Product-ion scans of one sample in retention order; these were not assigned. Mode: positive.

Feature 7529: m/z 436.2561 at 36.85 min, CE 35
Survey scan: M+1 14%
Ion m/z	Abund
299.200	1893
313.177	6118
400.185	1340
400.875	10000

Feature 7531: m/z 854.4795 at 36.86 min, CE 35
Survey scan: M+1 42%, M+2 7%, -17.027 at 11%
Ion m/z	Abund
677.672	1566
715.336	3240
719.224	1322
752.337	4680
804.746	2274
810.639	3115
825.515	2861
826.373	3948
836.485	10000
837.415	3430

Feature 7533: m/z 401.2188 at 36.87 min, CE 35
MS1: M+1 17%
Ion m/z	Abund
127.145	6699
197.061	2294
210.948	1534
229.254	958
284.903	2527
299.216	7002
313.139	10000
317.168	6338
359.943	968
383.130	1577

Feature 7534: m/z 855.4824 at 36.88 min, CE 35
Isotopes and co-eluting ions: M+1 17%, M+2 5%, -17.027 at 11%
Ion m/z	Abund
264.250	3550
398.655	3984
400.320	2164
437.299	2355
646.557	3193
748.295	2781
753.347	5869
772.430	4365
781.118	3889
837.361	10000

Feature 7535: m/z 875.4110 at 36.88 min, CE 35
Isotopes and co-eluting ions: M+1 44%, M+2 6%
Ion m/z	Abund
583.317	2300
596.626	3757
658.672	2502
721.308	2563
744.513	7227
786.458	2130
801.350	7256
830.403	3142
857.668	10000
862.281	5122

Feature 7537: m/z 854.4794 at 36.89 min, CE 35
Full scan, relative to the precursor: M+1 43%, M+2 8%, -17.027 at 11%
Ion m/z	Abund
264.241	3108
521.353	4592
554.296	2544
581.912	2651
692.534	3330
696.452	2793
723.723	5400
748.428	2302
810.293	2678
836.411	10000

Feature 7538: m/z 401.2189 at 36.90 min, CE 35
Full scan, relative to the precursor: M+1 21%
Ion m/z	Abund
127.156	2213
211.020	1727
229.145	1523
285.122	1415
299.111	5273
313.119	10000
317.164	8936
325.275	1858
383.292	1422
393.111	1976

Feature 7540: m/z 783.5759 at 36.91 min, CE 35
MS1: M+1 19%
Ion m/z	Abund
502.466	10000
503.461	3694
520.348	4697
521.265	2595
525.373	2404
559.023	3909
591.540	3643
667.119	2703
751.709	1943
765.013	3215

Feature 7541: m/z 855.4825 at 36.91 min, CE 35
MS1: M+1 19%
Ion m/z	Abund
257.130	5098
503.612	4490
628.875	6694
685.303	3076
734.382	3569
753.519	4749
781.362	2957
821.315	8530
837.029	10000
837.731	3469

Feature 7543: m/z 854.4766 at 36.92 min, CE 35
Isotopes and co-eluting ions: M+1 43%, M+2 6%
Ion m/z	Abund
317.112	2345
554.407	4976
694.342	2644
732.240	4211
739.016	2834
752.673	3652
756.595	5322
821.364	3792
822.782	10000
836.240	3975

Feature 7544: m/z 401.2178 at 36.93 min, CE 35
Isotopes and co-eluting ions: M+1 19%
Ion m/z	Abund
196.877	757
211.101	891
267.274	534
285.205	1858
299.200	1807
313.187	6426
317.055	10000
356.364	866
373.108	460
377.100	875

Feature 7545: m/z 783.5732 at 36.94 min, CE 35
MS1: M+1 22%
Ion m/z	Abund
432.948	1718
502.449	2961
503.437	10000
520.435	8999
521.217	7686
553.297	4348
558.558	5029
600.585	1742
621.378	1680
765.559	4204

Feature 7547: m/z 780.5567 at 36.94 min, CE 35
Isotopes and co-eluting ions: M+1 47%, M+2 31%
Ion m/z	Abund
354.306	1874
500.290	10000
502.480	7373
518.382	4238
520.246	4885
597.473	1974
618.564	2964
706.585	3379
721.333	1965
762.795	2229

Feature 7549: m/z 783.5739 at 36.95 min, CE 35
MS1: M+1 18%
Ion m/z	Abund
442.951	1388
502.489	7012
503.584	8569
520.546	10000
521.241	4146
533.398	3098
600.707	1761
681.316	3091
706.730	1621
761.689	1377

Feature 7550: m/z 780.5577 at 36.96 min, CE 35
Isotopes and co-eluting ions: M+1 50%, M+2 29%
Ion m/z	Abund
439.329	2401
500.397	10000
502.535	3801
518.466	2072
520.543	5342
551.438	1638
597.306	1766
697.484	2233
729.416	5635
762.469	3728

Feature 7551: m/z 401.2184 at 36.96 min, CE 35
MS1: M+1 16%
Ion m/z	Abund
126.979	5054
151.144	2256
196.923	3604
283.252	3315
299.056	8672
313.087	3826
317.147	10000
359.185	2490
378.176	2319
385.011	2155

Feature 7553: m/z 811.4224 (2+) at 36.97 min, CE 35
Ion m/z	Abund
666.187	1241
680.276	5010
681.031	1234
723.121	1439
736.805	10000
737.558	3359
788.447	1982
793.646	950
1165.580	2120
1222.543	934

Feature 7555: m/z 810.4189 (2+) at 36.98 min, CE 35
Ion m/z	Abund
665.981	1155
679.807	2815
680.474	3049
722.717	1454
736.557	10000
737.389	1052
787.770	928
788.594	1265
1164.544	1677
1165.521	1037

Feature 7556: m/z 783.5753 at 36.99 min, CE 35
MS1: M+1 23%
Ion m/z	Abund
499.451	3086
502.404	7930
503.506	9556
520.219	5063
521.396	5293
600.577	4773
624.022	10000
724.302	4119
737.321	3274
765.274	3325

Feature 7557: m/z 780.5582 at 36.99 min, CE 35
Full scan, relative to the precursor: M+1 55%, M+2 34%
Ion m/z	Abund
404.227	2595
469.347	3145
502.439	10000
518.515	4788
551.433	4739
582.659	4202
597.573	3318
688.541	2485
762.791	4224
763.444	2484

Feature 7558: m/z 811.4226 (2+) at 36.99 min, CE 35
Ion m/z	Abund
666.420	2001
680.238	5005
680.976	1837
722.854	1636
736.798	10000
737.475	3965
788.513	2673
793.971	1202
1066.506	1023
1165.482	2126

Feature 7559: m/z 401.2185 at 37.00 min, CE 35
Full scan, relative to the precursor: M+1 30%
Ion m/z	Abund
145.053	1027
196.939	2069
210.946	1901
257.222	1315
299.004	3411
313.047	3560
317.241	10000
325.280	1005
386.277	1222
392.278	3596

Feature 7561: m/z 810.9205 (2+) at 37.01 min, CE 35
Ion m/z	Abund
666.074	1423
680.064	4500
722.626	1199
736.621	10000
787.859	1182
788.613	703
1065.457	720
1164.517	1571
1165.528	861
1221.510	797

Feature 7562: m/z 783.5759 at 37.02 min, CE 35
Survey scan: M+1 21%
Ion m/z	Abund
359.891	1711
502.454	10000
503.359	5186
520.580	8008
521.326	3821
534.473	1967
600.564	3401
699.295	1332
722.723	1471
765.265	2776

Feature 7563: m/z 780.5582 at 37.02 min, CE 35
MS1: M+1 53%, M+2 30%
Ion m/z	Abund
324.839	3064
500.539	6509
502.548	8784
517.971	3225
520.439	10000
597.359	3884
622.276	2216
679.559	2363
697.392	2947
759.505	2571

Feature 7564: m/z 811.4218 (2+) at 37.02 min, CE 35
Ion m/z	Abund
666.199	938
680.200	4053
680.843	1401
723.067	1113
736.820	10000
737.547	2386
788.493	2600
793.478	1201
1164.577	998
1165.518	1803

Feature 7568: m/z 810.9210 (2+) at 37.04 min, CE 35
Ion m/z	Abund
679.816	3013
680.461	2681
722.675	1361
736.576	10000
737.381	828
787.890	1349
788.678	836
1164.528	1536
1165.539	985
1221.507	904

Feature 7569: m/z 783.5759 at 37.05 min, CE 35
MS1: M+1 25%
Ion m/z	Abund
501.686	2227
502.385	7349
503.357	10000
520.340	3711
521.194	7871
600.459	1694
654.459	2329
695.467	1381
737.274	1526
751.024	1785

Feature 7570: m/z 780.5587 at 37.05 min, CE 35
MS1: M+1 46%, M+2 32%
Ion m/z	Abund
404.906	3071
457.416	4910
500.395	7041
502.338	10000
520.414	7236
567.455	8857
597.542	4802
612.313	3062
671.021	3298
763.209	6958

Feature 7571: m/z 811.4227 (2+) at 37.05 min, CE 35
Ion m/z	Abund
666.426	1635
680.243	5977
681.015	1719
723.061	1663
736.763	10000
737.475	2986
788.532	2773
793.558	1068
1165.500	2223
1222.583	946

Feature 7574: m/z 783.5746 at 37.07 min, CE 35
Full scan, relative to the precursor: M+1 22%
Ion m/z	Abund
282.949	1019
349.434	1019
502.464	10000
503.384	4658
513.230	772
520.308	719
521.629	1257
522.464	820
683.239	851
765.237	1671

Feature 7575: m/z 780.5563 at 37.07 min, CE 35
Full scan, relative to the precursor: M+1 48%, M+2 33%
Ion m/z	Abund
334.160	2781
486.547	3921
500.369	10000
502.098	4094
502.705	9043
520.381	9067
597.488	4734
619.607	3127
761.872	2871
763.013	2615

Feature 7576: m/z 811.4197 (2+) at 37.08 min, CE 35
Ion m/z	Abund
666.241	1400
680.470	4878
723.052	1959
736.850	10000
737.522	2720
788.480	2448
793.645	1213
1066.550	875
1164.534	923
1165.533	1797

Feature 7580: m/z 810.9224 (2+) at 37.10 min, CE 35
Ion m/z	Abund
666.008	2668
680.026	9556
722.584	1888
736.318	10000
736.944	8457
788.098	3936
1065.438	1589
1164.491	3372
1165.490	2250
1221.489	1163

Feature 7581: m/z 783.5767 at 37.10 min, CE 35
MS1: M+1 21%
Ion m/z	Abund
377.464	1177
501.381	958
502.439	10000
503.418	4543
504.695	1023
520.413	4956
521.417	8706
522.477	2578
600.575	3601
765.542	3186

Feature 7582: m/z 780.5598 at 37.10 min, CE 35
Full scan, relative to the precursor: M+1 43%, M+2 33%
Ion m/z	Abund
414.156	2480
500.523	5845
502.367	10000
520.632	3108
548.811	2573
566.290	2281
580.126	2834
697.395	2800
760.928	2463
762.342	4473

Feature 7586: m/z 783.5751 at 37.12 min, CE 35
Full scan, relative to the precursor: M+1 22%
Ion m/z	Abund
501.844	741
502.473	10000
503.282	2035
520.348	7627
521.665	1055
535.553	1342
591.619	1073
600.735	1194
685.067	1006
686.622	1251

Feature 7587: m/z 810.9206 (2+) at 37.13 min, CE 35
Ion m/z	Abund
665.948	1105
680.062	5181
722.630	1285
736.593	10000
737.436	886
788.138	2283
1065.373	690
1164.466	1798
1165.523	782
1221.479	634

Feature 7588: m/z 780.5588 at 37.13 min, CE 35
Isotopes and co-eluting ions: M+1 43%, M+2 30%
Ion m/z	Abund
469.428	2162
500.339	10000
517.663	3452
518.414	4504
520.325	3694
549.084	1912
553.549	2839
619.076	1683
682.510	1552
762.940	1830

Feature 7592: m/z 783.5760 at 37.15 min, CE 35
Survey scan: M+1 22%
Ion m/z	Abund
502.344	10000
503.421	5649
520.480	2947
521.326	4038
573.255	733
603.618	1439
637.708	425
707.663	1957
759.235	2091
765.549	808

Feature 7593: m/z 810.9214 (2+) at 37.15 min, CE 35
Ion m/z	Abund
666.031	1218
680.046	5200
722.624	1311
736.581	10000
737.439	1238
788.101	2277
793.259	828
1164.487	1631
1165.471	1033
1221.556	782

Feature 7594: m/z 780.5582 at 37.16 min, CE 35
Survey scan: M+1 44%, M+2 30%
Ion m/z	Abund
302.098	1198
425.401	1678
500.382	10000
502.339	3545
520.514	6733
541.524	1677
597.350	2266
618.374	1871
697.384	4204
762.078	5850

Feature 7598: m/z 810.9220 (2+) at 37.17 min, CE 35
Ion m/z	Abund
666.541	896
679.774	3032
680.522	2739
722.572	1376
736.539	10000
737.418	1115
787.810	982
788.414	847
1065.385	1049
1164.557	2075

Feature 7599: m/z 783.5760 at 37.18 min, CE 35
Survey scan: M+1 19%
Ion m/z	Abund
364.887	2008
502.456	9282
503.587	5283
520.253	10000
521.417	4219
535.569	2800
581.426	1199
603.452	660
724.311	2463
763.346	1022

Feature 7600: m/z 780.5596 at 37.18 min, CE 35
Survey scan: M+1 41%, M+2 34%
Ion m/z	Abund
500.235	6006
502.450	10000
518.375	2480
520.344	7510
533.464	2153
597.540	2231
697.473	6782
730.422	3499
762.615	3828
763.402	2476

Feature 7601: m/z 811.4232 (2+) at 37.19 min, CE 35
Ion m/z	Abund
666.213	1017
679.988	1780
680.636	3599
723.098	1246
736.930	10000
788.516	1777
794.061	644
1066.491	655
1165.485	1458
1222.510	696

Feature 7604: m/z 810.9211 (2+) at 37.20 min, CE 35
Ion m/z	Abund
665.836	839
679.841	2668
680.532	2681
722.948	794
736.566	10000
737.401	1152
787.802	1080
788.548	1237
1164.540	1829
1165.520	1033

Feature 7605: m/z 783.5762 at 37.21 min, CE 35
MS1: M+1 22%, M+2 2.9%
Ion m/z	Abund
502.589	7651
503.341	10000
509.559	1943
519.859	1705
520.471	6147
521.381	5645
599.291	4258
600.388	2854
700.837	1844
708.921	3032

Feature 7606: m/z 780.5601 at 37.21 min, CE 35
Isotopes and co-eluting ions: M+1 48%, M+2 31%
Ion m/z	Abund
469.282	3149
497.484	5176
500.551	5815
502.589	9648
518.010	6650
520.472	5752
597.595	2969
697.287	10000
762.680	3840
763.290	2137

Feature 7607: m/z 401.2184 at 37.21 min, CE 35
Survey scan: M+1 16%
Ion m/z	Abund
129.011	2043
197.162	3726
238.902	1201
295.192	1232
299.183	10000
313.044	2430
317.207	3555
325.650	1382
357.094	1906
392.462	4399

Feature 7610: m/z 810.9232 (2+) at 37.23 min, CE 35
Ion m/z	Abund
679.798	2871
680.459	2211
722.547	1248
736.567	10000
737.387	1191
788.089	1805
793.190	862
1065.466	792
1164.495	1670
1165.523	913

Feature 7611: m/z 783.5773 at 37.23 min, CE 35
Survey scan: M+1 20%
Ion m/z	Abund
235.090	1538
317.300	3772
446.054	2866
502.542	10000
503.492	5264
504.828	1989
509.667	2539
520.357	2214
521.498	5781
753.178	2488

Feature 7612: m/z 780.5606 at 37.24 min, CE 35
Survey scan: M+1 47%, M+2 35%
Ion m/z	Abund
387.250	4805
424.309	4956
500.370	10000
502.324	5264
521.488	5454
528.206	6655
562.618	5000
597.351	8682
682.838	5049
721.575	6699

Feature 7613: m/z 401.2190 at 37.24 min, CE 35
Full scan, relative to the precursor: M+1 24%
Ion m/z	Abund
127.136	5073
197.057	4011
211.165	1630
267.099	1320
281.150	1357
284.839	1785
299.167	10000
313.156	5718
317.199	2172
382.799	2120

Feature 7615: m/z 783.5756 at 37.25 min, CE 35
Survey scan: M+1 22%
Ion m/z	Abund
495.214	1331
502.357	10000
503.280	7695
521.647	2107
526.300	1575
642.420	3196
651.254	1672
668.342	1508
723.580	1650
765.010	3801

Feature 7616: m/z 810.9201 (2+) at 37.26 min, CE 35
Ion m/z	Abund
666.093	2239
680.049	8076
722.448	1796
736.316	10000
736.993	9238
788.137	3699
793.516	1272
1065.460	1362
1164.572	3193
1165.518	1139

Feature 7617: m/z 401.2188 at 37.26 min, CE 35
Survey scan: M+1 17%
Ion m/z	Abund
127.153	6890
197.014	5005
210.938	3086
267.018	1411
285.147	1913
299.109	10000
313.206	7114
316.935	2834
350.359	1294
383.421	1260

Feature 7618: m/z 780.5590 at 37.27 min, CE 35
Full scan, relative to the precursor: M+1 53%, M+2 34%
Ion m/z	Abund
485.206	2076
500.262	9312
502.272	6855
518.448	10000
520.516	9263
592.413	2588
618.441	5469
639.499	3215
697.278	6069
763.572	4131

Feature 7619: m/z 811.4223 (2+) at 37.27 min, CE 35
Ion m/z	Abund
666.223	1069
679.851	831
680.475	3850
722.824	1073
736.952	10000
788.487	1929
793.551	872
1066.480	471
1164.488	484
1165.546	1581

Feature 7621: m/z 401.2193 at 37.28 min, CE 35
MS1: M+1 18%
Ion m/z	Abund
127.126	9023
197.078	9541
201.128	3909
211.125	2362
285.147	8389
299.001	10000
313.060	8940
317.196	5249
350.173	6216
357.198	2512

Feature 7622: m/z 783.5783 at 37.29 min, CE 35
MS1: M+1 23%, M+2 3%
Ion m/z	Abund
415.137	1582
502.680	6699
503.476	8667
520.259	10000
521.466	6006
600.440	1407
611.590	2466
618.706	1261
651.262	2051
720.559	1700

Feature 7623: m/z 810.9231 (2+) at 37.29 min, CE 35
Ion m/z	Abund
666.079	1451
680.038	4915
722.643	1311
736.516	10000
737.412	955
788.017	1426
793.522	660
1164.503	1431
1165.557	804
1221.509	758

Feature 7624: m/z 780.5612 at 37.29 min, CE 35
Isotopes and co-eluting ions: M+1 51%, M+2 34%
Ion m/z	Abund
500.334	5972
502.456	2649
518.496	6323
520.343	10000
597.473	5845
617.891	4683
618.819	4500
722.530	2491
741.601	2690
762.398	6494

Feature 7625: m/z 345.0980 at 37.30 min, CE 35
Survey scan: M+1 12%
Ion m/z	Abund
330.125	10000
331.183	1014

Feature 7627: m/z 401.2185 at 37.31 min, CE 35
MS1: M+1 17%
Ion m/z	Abund
197.027	8193
264.187	2654
266.986	4138
285.277	3916
299.173	6763
313.210	10000
343.243	2800
345.073	4019
350.293	7837
357.044	4526

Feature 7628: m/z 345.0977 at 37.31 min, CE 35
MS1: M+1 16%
Ion m/z	Abund
330.111	10000
331.195	964

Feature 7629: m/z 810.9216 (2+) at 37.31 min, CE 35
Ion m/z	Abund
666.028	1949
680.138	8877
722.573	2396
736.349	10000
736.982	9009
787.863	1620
788.669	1355
793.080	1166
1164.540	1982
1165.577	1301

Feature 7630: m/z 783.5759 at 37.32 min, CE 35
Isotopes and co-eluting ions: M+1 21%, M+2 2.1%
Ion m/z	Abund
364.957	938
502.234	10000
503.376	8071
520.543	3601
521.311	4929
600.061	3999
637.189	2302
647.696	2896
738.849	1779
742.623	2578

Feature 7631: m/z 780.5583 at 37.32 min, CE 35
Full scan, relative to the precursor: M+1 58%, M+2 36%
Ion m/z	Abund
408.098	2181
500.314	8848
502.299	8657
518.411	10000
520.358	9790
550.455	2416
618.385	4524
697.259	7651
729.266	3149
762.395	2157

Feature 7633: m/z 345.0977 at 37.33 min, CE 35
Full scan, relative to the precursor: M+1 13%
Ion m/z	Abund
330.095	10000
331.098	825

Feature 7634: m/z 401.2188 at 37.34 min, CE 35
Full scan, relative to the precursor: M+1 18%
Ion m/z	Abund
127.009	2340
196.992	4675
313.244	6660
317.119	2332
343.172	4128
345.290	3259
350.328	4219
357.113	10000
383.126	2018
386.176	1681

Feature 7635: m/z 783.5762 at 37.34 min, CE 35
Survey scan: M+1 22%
Ion m/z	Abund
439.247	1697
444.164	2355
502.610	10000
503.528	5781
506.551	1254
520.289	4849
521.469	5640
523.240	2292
598.504	2478
653.149	2729

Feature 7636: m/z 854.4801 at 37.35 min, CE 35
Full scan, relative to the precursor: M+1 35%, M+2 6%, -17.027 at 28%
Ion m/z	Abund
597.160	5151
692.746	5977
712.295	5044
752.372	10000
758.448	3652
766.267	7354
816.241	3484
835.741	7241
836.426	8555
837.644	5054

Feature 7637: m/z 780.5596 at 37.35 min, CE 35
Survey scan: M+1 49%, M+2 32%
Ion m/z	Abund
471.322	4058
500.393	10000
502.436	6118
518.236	5479
520.221	6558
532.123	2041
535.734	3149
548.275	5986
557.659	3320
736.732	2013

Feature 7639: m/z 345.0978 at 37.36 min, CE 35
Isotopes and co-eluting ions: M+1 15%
Ion m/z	Abund
330.070	10000
331.200	936

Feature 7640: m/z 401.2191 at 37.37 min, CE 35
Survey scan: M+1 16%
Ion m/z	Abund
127.090	1929
197.054	1973
285.130	1973
313.137	2749
324.345	2041
325.373	10000
343.349	1909
345.208	4038
350.122	2629
357.274	7793

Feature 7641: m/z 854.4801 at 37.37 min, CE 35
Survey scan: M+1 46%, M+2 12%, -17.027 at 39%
Ion m/z	Abund
338.064	5747
376.000	2869
380.454	3943
650.114	3132
692.396	10000
723.493	5713
751.534	4331
752.362	4270
793.426	3203
836.435	3103

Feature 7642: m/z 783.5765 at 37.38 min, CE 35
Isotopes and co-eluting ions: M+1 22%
Ion m/z	Abund
502.269	10000
503.297	8730
520.666	5127
521.515	2456
565.456	811
599.764	887
633.725	1554
667.618	2639
765.361	981

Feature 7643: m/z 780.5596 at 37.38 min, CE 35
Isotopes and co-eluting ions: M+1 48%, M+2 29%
Ion m/z	Abund
396.022	3130
500.273	6045
502.507	10000
518.438	3235
520.307	3145
597.503	1627
691.212	1444
697.505	5249
722.486	1294
763.222	1320

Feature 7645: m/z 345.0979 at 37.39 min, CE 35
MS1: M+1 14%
Ion m/z	Abund
330.099	10000
331.191	942

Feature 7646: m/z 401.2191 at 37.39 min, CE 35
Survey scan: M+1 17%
Ion m/z	Abund
127.117	1405
197.141	1805
299.085	2429
313.201	5181
324.330	5991
331.056	2430
345.046	5234
350.210	8867
357.237	10000
386.122	4868

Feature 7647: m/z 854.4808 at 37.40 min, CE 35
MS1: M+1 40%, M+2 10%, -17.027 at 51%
Ion m/z	Abund
436.149	6489
468.339	3359
627.300	6602
628.526	10000
670.862	8740
692.549	6201
715.562	4243
724.782	4062
741.471	5015
835.821	9507

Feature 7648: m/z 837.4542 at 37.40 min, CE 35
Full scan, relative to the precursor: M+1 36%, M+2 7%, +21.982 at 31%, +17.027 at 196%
Ion m/z	Abund
335.309	2069
419.049	1232
502.293	5215
627.471	10000
706.870	1265
709.327	1487
771.715	1270
773.009	4238
794.940	1407
819.440	2737

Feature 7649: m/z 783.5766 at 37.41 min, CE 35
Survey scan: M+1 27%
Ion m/z	Abund
341.208	974
443.151	1313
502.539	10000
503.609	4355
520.684	2876
521.500	2374
584.335	677
598.676	1359
600.583	947
642.453	570

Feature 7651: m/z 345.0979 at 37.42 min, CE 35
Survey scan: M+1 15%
Ion m/z	Abund
330.136	10000
331.121	934

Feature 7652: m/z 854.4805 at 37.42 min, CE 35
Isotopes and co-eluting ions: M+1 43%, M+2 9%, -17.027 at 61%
Ion m/z	Abund
380.448	6152
500.091	6230
657.546	5005
693.110	8423
698.829	7559
804.773	6055
810.943	4719
818.315	7920
837.870	10000
845.171	8613

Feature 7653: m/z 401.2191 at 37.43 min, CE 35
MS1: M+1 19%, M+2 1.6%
Ion m/z	Abund
299.298	652
313.237	1027
325.386	10000
331.209	549
345.150	445
350.177	456
357.089	1030
383.059	724

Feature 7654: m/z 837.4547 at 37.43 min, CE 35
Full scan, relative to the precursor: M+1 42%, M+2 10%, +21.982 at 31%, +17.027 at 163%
Ion m/z	Abund
331.260	6162
335.109	5830
558.838	7529
627.894	5806
718.081	8032
739.808	7803
755.039	10000
782.644	9434
804.895	7417
819.826	5366

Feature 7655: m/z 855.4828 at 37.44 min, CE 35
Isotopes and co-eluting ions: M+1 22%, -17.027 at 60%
Ion m/z	Abund
264.998	3184
415.252	2629
485.190	2321
574.425	3928
654.308	3254
693.348	10000
717.175	2769
777.398	2317
792.078	4414
833.159	3677

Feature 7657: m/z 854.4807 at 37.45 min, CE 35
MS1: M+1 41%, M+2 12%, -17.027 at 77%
Ion m/z	Abund
385.203	6709
541.358	4536
692.271	10000
715.375	4700
751.685	2856
759.286	2347
811.011	2047
828.168	2644
837.501	3386
838.913	6523

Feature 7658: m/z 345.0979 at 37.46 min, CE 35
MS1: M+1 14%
Ion m/z	Abund
330.151	10000
331.113	991

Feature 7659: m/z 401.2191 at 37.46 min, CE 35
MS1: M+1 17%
Ion m/z	Abund
299.051	560
313.182	1012
325.353	10000
326.400	562
331.085	538
345.254	1421
350.282	693
357.138	1087
358.225	473

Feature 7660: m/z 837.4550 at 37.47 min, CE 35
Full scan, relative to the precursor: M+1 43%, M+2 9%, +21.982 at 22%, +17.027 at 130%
Ion m/z	Abund
502.761	2600
560.442	1948
565.411	2167
627.442	10000
628.222	5024
687.908	2159
700.422	2378
763.391	3379
805.574	8408
819.596	2878

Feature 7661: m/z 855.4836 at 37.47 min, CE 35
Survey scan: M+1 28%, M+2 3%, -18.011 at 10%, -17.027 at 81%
Ion m/z	Abund
478.120	4045
536.149	4658
604.581	4280
675.596	6670
692.734	2817
711.468	10000
719.380	3772
784.576	5659
801.632	2920
823.114	3926

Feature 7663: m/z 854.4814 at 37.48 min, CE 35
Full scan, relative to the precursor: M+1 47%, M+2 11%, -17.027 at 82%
Ion m/z	Abund
561.165	3113
674.052	3430
718.365	2458
766.879	2096
782.218	2329
783.686	3440
794.544	2637
818.515	2517
836.260	10000
837.269	1688

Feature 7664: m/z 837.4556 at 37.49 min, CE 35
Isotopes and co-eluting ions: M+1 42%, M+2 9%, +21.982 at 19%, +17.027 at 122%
Ion m/z	Abund
335.185	2876
502.312	2864
627.058	3271
627.897	10000
653.230	3220
687.451	1664
782.418	3730
788.294	2213
803.939	1870
819.408	3179

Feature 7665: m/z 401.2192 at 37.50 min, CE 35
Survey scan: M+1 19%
Ion m/z	Abund
127.069	3113
197.100	1606
211.166	1030
285.105	2281
299.107	9492
313.208	8086
325.400	10000
345.177	1920
350.048	1234
357.236	2234

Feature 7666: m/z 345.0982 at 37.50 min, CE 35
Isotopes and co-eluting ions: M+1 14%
Ion m/z	Abund
330.148	10000
331.201	1030

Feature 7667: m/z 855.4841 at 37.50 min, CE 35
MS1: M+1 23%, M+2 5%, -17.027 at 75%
Ion m/z	Abund
269.210	2603
528.957	2642
612.250	3318
656.379	4221
694.233	5762
716.890	4358
779.507	5640
810.937	5640
827.765	10000
837.383	6338

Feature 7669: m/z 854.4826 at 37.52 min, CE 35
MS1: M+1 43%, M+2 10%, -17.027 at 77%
Ion m/z	Abund
264.280	5659
391.320	4336
541.348	5469
608.845	9224
691.946	8501
693.049	6997
748.644	5508
756.419	4651
814.607	4521
836.240	10000

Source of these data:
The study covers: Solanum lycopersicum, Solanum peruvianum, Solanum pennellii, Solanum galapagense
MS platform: LTQ-FT (Thermo Fisher Scientific)
This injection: cultivar: LA0716; organism: Solanum pennellii; tissue: fruit
Dataset: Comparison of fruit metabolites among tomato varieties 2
